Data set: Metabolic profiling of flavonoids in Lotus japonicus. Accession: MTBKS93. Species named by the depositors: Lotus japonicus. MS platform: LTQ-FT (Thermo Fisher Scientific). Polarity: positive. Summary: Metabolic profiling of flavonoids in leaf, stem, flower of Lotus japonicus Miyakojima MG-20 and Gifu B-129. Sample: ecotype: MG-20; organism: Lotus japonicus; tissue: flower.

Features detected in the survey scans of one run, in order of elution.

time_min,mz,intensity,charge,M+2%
29.33,376.0343,3.3e4,-,-
29.36,322.1228,7.7e4,1,-
29.36,348.1214,4.8e4,-,-
29.36,378.0313,2.7e4,-,-
29.36,728.2105,2.5e4,-,-
29.36,356.1417,2.5e4,-,-
29.37,367.1041,1.4e5,2,-
29.37,386.0867,8.1e4,-,-
29.37,749.1752,7.6e4,1,-
29.37,367.1615,4.2e4,-,-
29.37,727.2103,4.0e4,2,-
29.37,740.2231,2.6e4,-,-
29.37,1118.7335,2.6e4,1,-
29.37,479.2261,2.5e4,-,-
29.39,365.1517,1.2e5,1,-
29.39,1074.8397,4.4e4,2,-
29.39,290.0883,4.3e4,-,-
29.39,1059.4080,3.5e4,-,-
29.39,1064.3645,3.3e4,-,-
29.39,553.6479,2.8e4,-,-
29.39,549.1542,2.5e4,-,-
29.40,1061.3549,1.1e5,2,-
29.40,726.2120,7.9e4,2,-
29.40,899.7757,6.8e4,2,-
29.40,733.2118,6.0e4,1,-
29.40,1096.3010,5.3e4,-,-
29.40,303.1088,4.2e4,-,-
29.40,1042.3795,3.3e4,-,-
29.40,407.1681,2.9e4,-,-
29.40,582.3055,2.5e4,-,-
29.40,770.1758,2.4e4,-,-
29.42,596.1859,1.3e5,1,-
29.42,437.2379,1.2e5,-,-
29.42,460.3140,9.2e4,1,-
29.42,358.6193,6.0e4,-,-
29.42,420.1885,5.8e4,-,-
29.42,415.2558,5.4e4,-,-
29.42,895.7778,5.0e4,2,-
29.42,356.1418,3.1e4,-,-
29.42,356.1441,2.4e4,-,-
29.43,956.4103,1.1e5,1,-
29.43,739.2197,1.1e5,-,-
29.43,759.1657,9.1e4,1,61
29.43,722.2148,6.1e4,2,-
29.43,1073.3384,6.0e4,2,-
29.43,1069.3421,5.2e4,2,-
29.43,748.1671,5.2e4,-,-
29.43,870.2729,2.8e4,-,-
29.43,1086.3459,2.8e4,-,-
29.43,497.1164,2.8e4,-,-
29.43,902.2754,2.7e4,-,-
29.45,787.2345,6.1e4,-,-
29.45,548.6525,5.0e4,-,-
29.45,719.2135,4.0e4,1,-
29.45,715.7329,3.0e4,-,-
29.46,1101.7045,6.1e4,-,-
29.46,552.6497,5.0e4,-,-
29.46,378.0313,2.8e4,-,-
29.48,375.0903,3.0e4,-,-
29.48,541.6696,2.6e4,-,-
29.49,1123.6872,1.3e5,-,-
29.49,984.4852,4.1e4,-,-
29.49,520.2317,3.2e4,-,-
29.49,1080.3291,2.4e4,-,-
29.51,859.2562,5.9e4,1,-
29.52,387.2031,6.6e4,-,-
29.52,451.0711,6.3e4,1,53
29.54,627.1591,1.4e5,1,-
29.54,983.9834,4.4e4,-,-
29.59,636.1720,2.5e4,2,-
29.60,903.2937,7.1e4,1,17
29.60,462.6098,2.9e4,2,-
29.60,443.1346,2.6e4,2,-
29.63,810.9212,1.4e5,-,-
29.63,376.0342,2.8e4,-,-
29.65,540.6149,2.4e4,-,-
29.69,377.1472,3.1e4,1,-
29.73,851.2266,6.1e4,1,-
29.76,252.2179,7.2e4,-,-
29.76,272.1925,6.6e4,-,-
29.76,561.1971,5.9e4,-,-
29.76,305.1584,3.1e4,-,-
29.77,263.1288,4.6e4,-,-
29.79,556.2417,6.6e4,1,-
29.82,870.2720,1.0e5,1,-
29.82,263.1288,9.9e4,1,-
29.82,250.2104,4.8e4,-,-
29.83,1124.6904,8.6e4,1,11
29.83,551.1130,4.3e4,-,-
29.83,1051.4719,2.6e4,1,-
29.83,553.1101,2.4e4,-,-
29.85,902.4080,5.2e4,1,18
29.85,683.2607,3.6e4,2,-
29.85,603.3382,2.8e4,1,-
29.85,304.1557,2.5e4,-,-
29.86,907.3636,8.2e4,1,15
29.86,462.1668,5.4e4,2,-
29.86,281.1395,5.3e4,1,-
29.86,443.1933,4.7e4,1,-
29.86,605.2473,4.3e4,-,-
29.86,282.1005,2.4e4,-,-
29.88,481.1494,2.5e4,-,-
29.91,859.2558,7.9e4,1,-
29.91,305.1582,2.6e4,-,-
29.91,579.1738,2.5e4,-,-
29.93,344.2294,3.0e4,-,-
29.94,378.0311,2.6e4,-,-
29.96,851.2270,1.4e5,1,12
29.96,414.6231,3.2e4,2,-
29.96,271.1861,2.9e4,-,-
29.97,261.1319,3.7e4,-,-
29.99,295.2685,4.3e4,-,-
30.00,307.0801,3.4e4,-,-
30.02,321.1193,3.6e4,-,-
30.04,370.1124,1.6e5,1,-
30.04,743.2073,4.7e4,1,-
30.04,408.2246,3.6e4,-,-
30.05,252.2179,6.3e4,-,-
30.05,267.2370,3.3e4,-,-
30.05,726.2258,2.8e4,-,-
30.07,374.1461,1.2e5,1,-
30.08,870.3083,1.5e5,1,9
30.08,713.2328,4.0e4,1,-
30.08,765.2257,3.1e4,1,-
30.10,379.1016,1.6e5,1,-
30.10,735.2149,1.2e5,1,9
30.10,272.1924,7.0e4,-,-
30.16,250.2104,4.4e4,-,-
30.16,305.1583,3.2e4,-,-
30.18,505.3636,5.2e4,-,-
30.19,272.1924,6.6e4,-,-
30.21,811.4229,6.9e4,1,-
30.27,540.6149,2.4e4,-,-
30.28,550.2570,4.1e4,1,-
30.28,815.2290,3.3e4,1,-
30.30,335.1350,1.6e5,1,-
30.30,378.0309,2.5e4,-,-
30.32,727.2673,4.7e4,1,-
30.32,705.2853,3.7e4,1,-
30.32,461.0653,3.1e4,-,-
30.36,469.3559,7.0e4,-,-
30.38,295.2684,5.1e4,-,-
30.39,865.2421,5.5e4,1,-
30.41,503.1935,3.9e4,-,-
30.41,862.2451,3.9e4,1,-
30.41,465.1752,3.9e4,1,-
30.43,252.2180,6.3e4,1,-
30.43,267.2379,2.6e4,-,-
30.44,263.1499,3.4e4,-,-
30.44,271.1855,2.3e4,-,-
30.46,870.3077,6.9e4,1,-
30.47,272.1925,6.3e4,-,-
30.47,843.2245,3.7e4,1,-
30.47,374.1461,3.2e4,1,-
30.49,379.1015,4.4e4,-,-
30.49,295.2685,4.3e4,-,-
30.50,643.1539,7.4e4,1,-
30.50,284.2079,2.7e4,1,-
30.52,263.1500,9.9e4,1,-
30.55,504.0857,6.0e4,-,-
30.55,261.1319,3.1e4,-,-
30.55,873.2726,2.5e4,1,-
30.55,328.2344,2.3e4,-,-
30.57,980.6718,4.3e4,-,-
30.57,500.5758,4.0e4,2,-
30.57,284.2080,2.4e4,-,-
30.58,740.1216,6.5e4,1,-
30.58,985.1841,3.9e4,1,-
30.58,271.1863,2.5e4,-,-
30.60,250.2104,4.7e4,-,-
30.61,481.0815,4.4e4,-,-
30.61,480.9866,3.2e4,-,-
30.64,484.1077,3.2e4,-,-
30.66,378.0313,2.9e4,-,-
30.66,319.0464,2.7e4,-,-
30.67,250.2105,4.3e4,-,-
30.67,275.1073,3.4e4,-,-
30.67,526.1589,3.1e4,-,-
30.69,480.5988,5.7e4,-,-
30.69,964.2056,5.2e4,-,-
30.69,478.9891,2.4e4,-,-
30.77,476.3091,9.0e4,1,-
30.77,481.1125,4.9e4,-,-
30.77,504.3409,4.8e4,1,-
30.77,740.6234,4.7e4,-,-
30.77,980.1703,4.5e4,-,-
30.77,261.1319,3.2e4,-,-
30.78,481.2645,4.7e4,1,-
30.78,959.1813,2.7e4,-,-
30.80,353.1459,6.6e4,1,-
30.80,508.0604,4.6e4,2,-
30.80,376.0343,2.9e4,-,-
30.81,500.0740,8.2e4,-,-
30.81,512.0574,4.2e4,1,38
30.81,1089.3815,3.0e4,-,-
30.81,370.1725,2.8e4,-,-
30.83,301.0538,2.7e4,-,-
30.85,250.2105,4.7e4,-,-
30.85,295.2686,4.5e4,-,-
30.85,479.0845,4.3e4,-,-
30.86,375.1280,2.7e4,-,-
30.87,757.2234,2.7e4,-,-
30.89,252.2180,5.7e4,-,-
30.89,1075.2646,3.2e4,1,-
30.90,857.2402,3.0e4,1,-
30.92,595.1689,1.5e5,1,-
30.92,1097.3430,3.9e4,1,-
30.94,1123.6877,6.9e4,1,25
30.94,811.4236,6.0e4,-,-
30.94,469.3561,4.7e4,1,-
30.94,829.2453,2.4e4,1,-
30.95,250.2104,4.7e4,-,-
30.95,406.2091,2.9e4,-,-
30.95,725.2541,2.5e4,1,-
30.97,749.1944,4.6e4,1,-
30.98,505.3638,4.2e4,1,-
31.00,843.2612,1.4e5,1,12
31.01,510.1819,3.1e4,-,-
31.03,252.2180,6.1e4,-,-
31.06,272.1925,7.3e4,-,-
31.06,250.2105,4.7e4,-,-
31.07,981.1757,2.8e4,-,-
31.09,480.5996,2.9e4,-,-
31.09,271.1864,2.8e4,-,-
31.12,319.0462,2.5e4,-,-
31.14,482.0933,7.0e4,-,-
31.14,435.2248,2.5e4,-,-
31.15,961.1591,5.3e4,1,-
31.17,481.0858,1.1e5,1,-
31.17,319.0463,2.7e4,-,-
31.18,980.1700,4.8e4,-,-
31.20,272.1925,7.2e4,-,-
31.21,252.2180,6.1e4,-,-
31.21,357.1197,2.5e4,-,-
31.21,300.2030,2.4e4,-,-
31.23,500.0740,1.0e5,2,-
31.23,980.6723,4.5e4,-,-
31.23,508.0603,4.4e4,-,-
31.23,1023.1112,2.7e4,1,52
31.25,740.1215,7.0e4,2,-
31.25,512.0574,4.0e4,2,-
31.25,513.0557,2.5e4,-,-
31.29,301.0539,2.7e4,-,-
31.32,611.1477,4.0e4,-,-
31.34,1091.2600,8.6e4,1,18
31.35,1113.2428,3.2e4,1,-
31.35,565.1058,2.7e4,2,-
31.38,633.1463,1.3e5,1,6
31.38,305.5824,5.0e4,2,-
31.38,305.5840,4.1e4,2,-
31.38,366.0857,2.7e4,-,-
31.40,451.1256,1.4e5,1,-
31.40,272.1925,7.7e4,-,-
31.40,250.2104,4.6e4,-,-
31.40,261.1319,3.8e4,-,-
31.40,473.1077,3.8e4,1,-
31.40,289.0719,2.5e4,1,-
31.42,924.2837,6.4e4,1,17
31.43,865.2432,3.1e4,1,-
31.43,267.2370,2.5e4,-,-
31.48,571.2991,3.4e4,1,-
31.49,305.1584,3.0e4,-,-
31.51,555.1737,3.3e4,1,-
31.54,376.0341,2.8e4,-,-
31.56,284.2080,2.7e4,-,-
31.57,510.1816,4.5e4,1,-
31.63,287.0708,6.3e4,-,-
31.63,250.2104,4.8e4,-,-
31.63,261.1319,3.6e4,-,-
31.65,749.1945,2.5e4,-,-
31.66,376.0341,2.8e4,1,-
31.68,841.2457,4.2e4,1,-
31.68,450.1604,3.1e4,-,-
31.70,287.0709,8.0e4,-,-
31.70,272.1925,7.4e4,-,-
31.71,271.1859,3.2e4,-,-
31.71,306.0837,3.0e4,-,-
31.73,261.1319,4.1e4,-,-
31.73,305.1584,2.7e4,-,-
31.73,611.1347,2.3e4,1,-
31.74,630.1378,6.4e4,2,-
31.74,376.0341,3.0e4,-,-
31.76,305.5821,1.6e5,2,-
31.76,935.2180,4.2e4,2,-
31.76,305.5795,4.2e4,2,-
31.76,306.0844,3.8e4,-,-
31.76,638.1239,2.8e4,2,-
31.77,305.5838,1.1e5,2,-
31.77,252.2180,6.5e4,1,-
31.77,366.0857,4.8e4,-,-
31.77,642.1212,3.1e4,2,-
31.79,250.2104,4.9e4,-,-
31.79,434.2763,4.6e4,2,-
31.88,267.2371,3.0e4,-,-
31.88,679.1520,3.0e4,1,-
31.91,799.2337,1.5e5,1,10
31.91,252.2179,6.3e4,-,-
31.91,821.2158,2.8e4,1,-
31.93,505.3636,5.7e4,-,-
31.93,305.1583,2.9e4,-,-
31.93,284.2080,2.3e4,-,-
31.94,520.3352,5.4e4,1,-
31.94,295.2684,4.1e4,-,-
31.96,525.2907,3.1e4,-,-
31.99,696.2468,5.4e4,1,-
31.99,450.1601,5.2e4,1,-
32.01,536.2298,2.4e4,-,-
32.05,295.2684,4.8e4,-,-
32.05,540.6150,2.6e4,3,-
32.09,271.1855,2.7e4,-,-
32.12,644.3884,4.4e4,1,-
32.13,757.2225,8.1e4,1,9
32.13,295.2685,4.6e4,-,-
32.15,252.2179,6.4e4,-,-
32.16,250.2104,4.8e4,-,-
32.18,422.2039,9.2e4,1,-
32.18,427.1593,8.0e4,1,-
32.21,884.3425,3.0e4,1,-
32.21,365.1586,2.7e4,-,-
32.21,284.2079,2.7e4,-,-
32.21,271.1855,2.4e4,-,-
32.23,1123.6863,1.3e5,1,-
32.24,829.2448,1.0e5,1,10
32.27,1125.6928,2.8e4,-,-
32.27,627.1589,2.5e4,-,-
32.38,811.9245,2.7e4,-,-
32.41,896.2886,3.1e4,1,-
32.43,944.2713,4.8e4,1,-
32.43,261.1319,4.1e4,-,-
32.44,450.1603,4.1e4,1,-
32.44,466.0992,3.9e4,-,-
32.44,293.0564,2.6e4,-,-
32.46,484.0789,7.6e4,2,-
32.46,465.0905,6.0e4,-,-
32.46,716.6308,5.4e4,2,-
32.48,250.2104,4.5e4,-,-
32.48,496.0622,3.8e4,2,-
32.48,991.1207,2.5e4,-,-
32.49,946.2332,1.0e5,1,12
32.49,710.2637,3.7e4,1,-
32.49,948.1805,3.6e4,2,-
32.49,492.0652,3.2e4,2,-
32.51,716.1289,6.4e4,1,-
32.51,1073.3858,3.5e4,1,-
32.52,630.2480,5.9e4,1,-
32.54,625.1806,9.0e4,1,-
32.54,463.1259,7.0e4,1,57
32.54,252.2180,5.1e4,-,-
32.55,463.0895,2.8e4,1,-
32.57,378.0311,2.6e4,-,-
32.58,607.2060,5.4e4,1,-
32.58,376.0343,3.1e4,-,-
32.60,250.2105,4.3e4,-,-
32.63,250.2112,4.5e4,-,-
32.65,531.2103,6.9e4,1,-
32.65,627.1332,3.0e4,-,-
32.66,252.2180,5.9e4,-,-
32.66,250.2105,4.9e4,-,-
32.71,473.0716,5.4e4,1,-
32.71,558.0983,3.8e4,-,-
32.71,901.1752,3.3e4,1,-
32.71,536.2305,2.5e4,-,-
32.72,857.2781,3.0e4,1,-
32.72,871.1766,2.5e4,2,-
32.74,1077.2469,7.6e4,1,19
32.74,314.0814,4.6e4,-,-
32.74,1099.2293,4.0e4,1,16
32.75,313.5816,1.4e5,2,-
32.77,313.5771,5.1e4,2,-
32.77,551.2157,2.8e4,-,-
32.77,654.1199,2.5e4,-,-
32.77,658.1168,2.5e4,1,35
32.78,314.0823,5.3e4,-,-
32.78,374.0833,3.7e4,2,-
32.78,671.1246,2.9e4,-,-
32.80,646.1335,6.7e4,2,-
32.80,378.0313,2.8e4,-,-
32.82,353.5699,2.7e4,-,-
32.83,295.2686,4.0e4,-,-
32.85,261.1320,4.1e4,-,-
32.85,376.0343,3.1e4,-,-
32.85,305.1584,3.1e4,-,-
32.85,378.0313,2.9e4,-,-
32.91,666.2367,8.1e4,1,-
32.91,316.2245,4.0e4,-,-
32.94,655.1907,1.1e5,1,-
32.96,475.1472,5.7e4,1,-
32.96,467.1184,5.7e4,1,-
32.96,603.1358,3.4e4,-,-
32.97,462.1630,5.9e4,1,-
33.00,290.5787,2.6e4,-,-
33.00,290.5773,2.6e4,-,-
33.02,595.1463,8.1e4,1,-
33.02,250.2105,5.2e4,-,-
33.02,564.3627,3.9e4,-,-
33.02,626.1265,3.0e4,2,-
33.02,1197.3032,2.7e4,1,-
33.03,1175.3206,8.6e4,1,24
33.03,297.5822,6.1e4,2,-
33.03,376.0343,3.0e4,-,-
